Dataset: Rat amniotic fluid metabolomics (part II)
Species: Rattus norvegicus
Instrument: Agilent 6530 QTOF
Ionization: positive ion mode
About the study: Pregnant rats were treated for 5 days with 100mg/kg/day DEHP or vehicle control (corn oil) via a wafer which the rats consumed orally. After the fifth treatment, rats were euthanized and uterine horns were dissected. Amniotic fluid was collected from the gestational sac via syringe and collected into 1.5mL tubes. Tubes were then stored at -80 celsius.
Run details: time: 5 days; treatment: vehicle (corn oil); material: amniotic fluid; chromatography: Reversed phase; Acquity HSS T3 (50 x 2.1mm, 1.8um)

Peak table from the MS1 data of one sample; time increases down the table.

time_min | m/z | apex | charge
22.69 | 649.449 | 3.9e3 | -
22.69 | 130.050 | 3.7e3 | -
22.69 | 400.171 | 3.0e3 | -
22.69 | 221.150 | 2.7e3 | -
22.69 | 515.357 | 2.6e3 | -
22.70 | 501.298 | 7.1e3 | -
22.70 | 624.437 | 6.2e3 | -
22.70 | 363.288 | 6.1e3 | -
22.70 | 198.127 | 5.6e3 | -
22.70 | 359.167 | 5.3e3 | -
22.70 | 281.243 | 4.7e3 | -
22.70 | 323.245 | 4.2e3 | -
22.70 | 489.348 | 2.9e3 | -
22.70 | 669.421 | 2.4e3 | -
22.70 | 491.345 | 2.1e3 | -
22.70 | 137.062 | 2.1e3 | -
22.71 | 339.165 | 1.3e4 | -
22.71 | 180.613 | 8.5e3 | -
22.71 | 183.620 | 5.7e3 | -
22.71 | 421.782 | 5.5e3 | -
22.71 | 303.225 | 3.7e3 | -
22.71 | 160.611 | 3.6e3 | -
22.71 | 422.290 | 3.2e3 | -
22.71 | 339.279 | 3.0e3 | -
22.71 | 181.120 | 2.8e3 | -
22.71 | 401.263 | 2.7e3 | -
22.72 | 160.100 | 1.3e4 | -
22.72 | 497.347 | 4.7e3 | -
22.72 | 572.373 | 4.1e3 | 1
22.72 | 132.101 | 3.8e3 | -
22.72 | 360.318 | 2.7e3 | -
22.72 | 421.316 | 2.3e3 | -
22.72 | 469.331 | 2.3e3 | -
22.72 | 305.017 | 2.2e3 | -
22.73 | 325.267 | 1.3e4 | -
22.73 | 550.387 | 4.8e3 | -
22.73 | 294.671 | 3.8e3 | -
22.73 | 551.382 | 2.2e3 | -
22.73 | 338.333 | 2.2e3 | -
22.73 | 389.232 | 5.7e3 | -
22.73 | 127.972 | 5.3e3 | -
22.73 | 167.064 | 5.0e3 | -
22.73 | 265.144 | 5.0e3 | -
22.73 | 793.564 | 3.8e3 | 1
22.73 | 243.136 | 2.9e3 | -
22.74 | 485.359 | 1.3e4 | 1
22.74 | 209.115 | 5.9e3 | -
22.74 | 319.679 | 5.7e3 | -
22.74 | 666.637 | 3.8e3 | 1
22.74 | 622.386 | 3.4e3 | -
22.74 | 359.261 | 3.1e3 | -
22.74 | 308.192 | 2.7e3 | -
22.74 | 366.243 | 2.6e3 | -
22.74 | 160.616 | 2.5e3 | -
22.74 | 487.349 | 2.2e3 | -
22.74 | 358.704 | 2.2e3 | -
22.75 | 678.473 | 5.0e3 | -
22.75 | 460.309 | 2.9e3 | -
22.75 | 459.339 | 2.4e3 | -
22.75 | 491.320 | 2.1e3 | -
22.76 | 589.428 | 1.3e4 | 1
22.76 | 633.454 | 9.9e3 | 1
22.76 | 458.347 | 8.3e3 | -
22.76 | 677.481 | 7.7e3 | -
22.76 | 721.505 | 6.6e3 | 1
22.76 | 186.118 | 5.5e3 | -
22.76 | 765.534 | 3.7e3 | -
22.76 | 438.295 | 3.0e3 | -
22.76 | 273.256 | 2.2e3 | -
22.76 | 809.559 | 2.1e3 | -
22.77 | 193.126 | 8.3e3 | 2
22.77 | 214.917 | 4.4e3 | -
22.77 | 227.143 | 2.9e3 | -
22.77 | 138.971 | 2.6e3 | -
22.77 | 213.136 | 2.5e3 | -
22.78 | 286.252 | 1.0e4 | -
22.78 | 242.211 | 7.3e3 | -
22.78 | 127.982 | 4.9e3 | -
22.78 | 251.178 | 3.9e3 | -
22.78 | 282.161 | 2.7e3 | -
22.78 | 252.642 | 1.0e4 | -
22.78 | 466.331 | 9.9e3 | 1
22.78 | 488.315 | 4.3e3 | -
22.79 | 214.140 | 5.6e3 | -
22.79 | 188.918 | 3.9e3 | -
22.79 | 479.351 | 3.8e3 | 1
22.79 | 648.627 | 2.3e3 | -
22.80 | 364.256 | 6.0e3 | -
22.80 | 687.546 | 4.6e3 | -
22.80 | 439.317 | 2.7e3 | -
22.80 | 386.241 | 2.7e3 | -
22.81 | 405.300 | 1.2e4 | -
22.81 | 333.275 | 4.3e3 | -
22.81 | 350.302 | 4.0e3 | -
22.81 | 437.309 | 2.4e3 | -
22.82 | 355.206 | 7.6e3 | -
22.82 | 503.371 | 7.1e3 | 1
22.82 | 352.260 | 5.2e3 | -
22.82 | 687.323 | 4.9e3 | 1
22.82 | 321.246 | 4.3e3 | -
